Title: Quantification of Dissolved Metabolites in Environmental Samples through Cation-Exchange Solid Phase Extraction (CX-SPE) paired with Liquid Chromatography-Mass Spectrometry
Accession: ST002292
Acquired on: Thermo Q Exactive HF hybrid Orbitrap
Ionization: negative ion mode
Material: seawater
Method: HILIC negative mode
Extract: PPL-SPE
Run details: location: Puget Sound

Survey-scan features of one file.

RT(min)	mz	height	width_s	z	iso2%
5.57	121.051	9.0e5	4	1	-
5.57	130.040	8.4e5	4	-	-
5.57	133.051	7.7e5	4	-	-
5.57	105.045	7.6e5	4	-	-
5.57	118.040	7.3e5	4	-	-
5.57	131.035	7.2e5	4	1	27
5.57	171.067	7.0e5	4	-	-
5.57	163.062	6.6e5	4	-	-
5.57	81.045	6.4e5	10	-	-
5.57	68.013	6.3e5	9	-	-
5.57	147.067	6.2e5	4	-	-
5.57	136.051	6.1e5	5	-	-
5.57	148.051	6.0e5	4	-	-
5.57	157.051	5.5e5	4	1	-
5.57	134.035	5.3e5	5	1	-
5.57	159.067	5.2e5	4	-	-
5.57	150.066	5.0e5	4	-	-
5.57	123.055	4.8e5	10	-	-
5.57	122.035	4.8e5	4	-	-
5.57	186.078	4.8e5	4	-	-
5.57	110.035	4.6e5	10	-	-
5.57	82.029	4.6e5	10	-	-
5.57	124.051	4.4e5	9	-	-
5.57	90.009	4.0e5	4	-	-
5.57	66.009	3.9e5	4	-	-
5.57	175.062	3.8e5	4	-	-
5.57	114.935	3.7e5	9	-	-
5.57	95.024	3.6e5	9	-	-
5.65	122.035	3.7e5	17	-	-
5.66	114.935	3.8e5	6	-	-
5.71	61.987	2.7e6	14	-	-
5.71	139.006	3.9e5	10	-	-
5.71	61.001	3.9e5	20	-	-
5.73	255.233	2.3e6	536	-	-
5.77	139.006	3.6e5	5	-	-
5.79	82.040	1.0e6	13	-	-
5.82	114.935	3.9e5	11	-	-
5.85	91.029	1.1e6	6	-	-
5.89	61.987	2.6e6	18	-	-
6.01	83.024	2.1e6	37	-	-
6.01	107.035	1.6e6	8	-	-
6.01	131.035	4.2e5	8	-	-
6.15	139.006	3.5e5	34	-	-
6.31	109.040	8.6e5	7	-	-
6.46	61.987	3.0e6	24	-	-
6.51	91.029	1.2e6	4	-	-
6.51	82.040	1.1e6	10	1	-
6.51	136.051	6.0e5	4	-	-
6.54	61.987	2.5e6	9	-	-
6.72	139.006	5.1e5	41	1	-
6.73	96.976	8.9e5	192	-	-
6.76	61.987	2.3e6	13	-	-
6.87	83.024	1.4e6	8	-	-
6.89	169.098	5.7e5	176	-	-
7.09	61.987	2.5e6	15	-	-
7.33	61.987	2.5e6	27	-	-
7.61	248.973	4.8e7	4	1	-
7.61	106.040	3.7e7	4	1	2
7.61	166.054	2.6e7	404	1	4
7.61	107.035	1.5e7	4	1	-
7.61	132.056	9.9e6	4	1	-
7.61	61.987	9.0e6	4	-	-
7.61	121.051	5.9e6	4	-	-
7.61	109.040	5.4e6	4	1	-
7.61	145.051	5.2e6	4	1	6
7.61	171.067	5.1e6	4	-	-
7.61	131.035	5.1e6	4	-	-
7.61	130.040	4.8e6	4	1	-
7.61	157.051	4.6e6	4	-	-
7.61	118.040	4.6e6	4	-	-
7.61	120.056	4.4e6	4	1	-
7.61	91.029	4.3e6	4	1	-
7.61	133.051	4.2e6	4	-	-
7.61	82.040	3.3e6	4	-	-
7.61	173.083	3.2e6	4	-	-
7.61	159.067	3.1e6	4	-	-
7.61	134.035	3.0e6	4	-	-
7.61	83.024	2.9e6	11	1	-
7.61	90.009	2.9e6	4	-	-
7.61	148.051	2.8e6	4	1	-
7.61	147.067	2.7e6	4	-	-
7.61	105.045	2.3e6	4	-	-
7.61	163.062	2.1e6	4	-	-
7.61	186.078	2.1e6	4	1	-
7.61	175.062	2.0e6	4	-	-
7.61	136.051	1.9e6	4	1	-
7.61	146.071	1.9e6	4	-	-
7.61	200.094	1.9e6	4	-	-
7.61	144.056	1.8e6	4	-	-
7.61	172.062	1.8e6	4	-	-
7.61	122.035	1.7e6	4	-	-
7.61	198.078	1.7e6	4	-	-
7.61	150.066	1.6e6	4	-	-
7.61	189.078	1.5e6	4	-	-
7.61	92.024	1.5e6	6	-	-
7.61	135.067	1.5e6	4	-	-
7.61	162.067	1.3e6	4	-	-
7.61	123.055	1.3e6	4	-	-
7.61	185.083	1.3e6	4	-	-
7.61	225.089	1.3e6	4	-	-
7.61	66.009	1.3e6	4	-	-
7.61	184.062	1.2e6	4	-	-
7.61	133.040	1.1e6	4	1	-
7.61	119.024	1.1e6	4	-	-
7.61	210.078	1.1e6	4	-	-
7.61	201.078	1.1e6	4	-	-
7.61	183.067	1.1e6	4	-	-
7.61	81.045	1.1e6	4	-	-
7.61	108.056	1.1e6	4	-	-
7.61	177.078	1.0e6	4	-	-
7.61	216.089	1.0e6	4	-	-
7.61	202.073	9.9e5	4	-	-
7.61	187.062	9.5e5	4	-	-
7.61	65.013	9.5e5	16	-	-
7.61	160.051	9.4e5	4	-	-
7.61	160.062	9.2e5	4	-	-
7.61	116.024	9.2e5	4	-	-
7.61	124.051	8.9e5	4	-	-
7.61	174.067	8.8e5	4	-	-
7.61	149.046	8.8e5	4	-	-
7.61	158.046	8.7e5	4	-	-
7.61	95.024	8.3e5	4	-	-
7.61	156.056	8.1e5	4	-	-
7.61	174.078	8.1e5	4	-	-
7.61	228.089	8.0e5	5	-	-
7.61	161.046	8.0e5	4	-	-
7.61	138.066	7.9e5	4	-	-
7.61	158.072	7.7e5	5	-	-
7.61	191.093	7.6e5	4	-	-
7.61	134.071	7.6e5	4	-	-
7.61	179.057	7.5e5	5	-	-
7.61	196.063	7.4e5	4	-	-
7.61	96.959	7.4e5	4	-	-
7.61	161.082	7.3e5	4	-	-
7.61	68.013	7.2e5	7	-	-
7.61	173.046	7.1e5	4	-	-
7.61	108.019	6.8e5	4	-	-
7.61	190.073	6.8e5	4	-	-
7.61	239.105	6.7e5	4	-	-
7.61	155.036	6.6e5	5	-	-
7.61	89.013	6.3e5	4	-	-
7.61	146.035	6.3e5	4	-	-
7.61	178.062	6.2e5	5	-	-
7.61	237.089	6.2e5	4	-	-
7.61	93.008	6.0e5	4	-	-
7.61	135.055	6.0e5	4	-	-
7.61	110.035	6.0e5	6	-	-
7.61	224.094	5.8e5	4	-	-
7.61	203.093	5.8e5	4	-	-
7.61	255.100	5.5e5	4	-	-
7.61	201.089	5.3e5	6	-	-
7.61	117.019	5.3e5	4	-	-
7.61	251.105	5.2e5	4	-	-
7.61	139.006	5.2e5	44	-	-
7.61	162.078	5.2e5	4	-	-
7.61	104.024	5.1e5	6	-	-
7.61	211.074	5.0e5	6	-	-
7.61	97.040	4.9e5	4	-	-
7.61	230.105	4.9e5	5	-	-
7.61	164.082	4.8e5	5	-	-
7.61	197.083	4.8e5	4	-	-
7.61	199.073	4.8e5	5	-	-
7.61	377.143	4.8e5	180	1	21
7.61	148.952	4.8e5	4	-	-
7.61	188.094	4.7e5	4	-	-
7.61	119.060	4.6e5	4	-	-
7.61	227.105	4.6e5	4	-	-
7.61	243.100	4.6e5	4	-	-
7.61	204.089	4.5e5	4	-	-
7.61	176.082	4.5e5	4	-	-
7.61	143.035	4.5e5	4	-	-
7.61	151.062	4.4e5	5	-	-
7.61	96.056	4.4e5	6	-	-
7.61	205.073	4.2e5	5	-	-
7.61	229.084	4.2e5	4	-	-
7.61	199.062	4.1e5	4	-	-
7.61	241.084	4.1e5	5	-	-
7.61	215.093	4.1e5	4	-	-
7.61	188.057	4.1e5	4	-	-
7.61	137.035	4.0e5	4	-	-
7.61	115.029	4.0e5	5	-	-
7.61	218.105	4.0e5	7	-	-
7.61	226.109	3.9e5	4	-	-
7.61	200.057	3.9e5	4	-	-
7.61	164.046	3.9e5	4	-	-
7.61	142.040	3.9e5	6	-	-
7.61	242.105	3.9e5	7	-	-
7.61	110.071	3.9e5	4	-	-
7.61	94.040	3.9e5	6	-	-
7.61	165.077	3.8e5	4	-	-
7.61	195.067	3.8e5	4	-	-
7.61	148.062	3.8e5	5	-	-
7.61	185.046	3.5e5	4	-	-
7.69	172.957	1.8e6	73	-	-
7.69	208.934	3.9e5	72	-	-
7.71	154.947	7.9e5	70	-	-
7.71	170.996	4.3e5	172	-	-
7.85	330.862	4.7e5	7	1	99
7.91	96.976	7.5e5	4	-	-
7.91	61.001	4.8e5	18	-	-
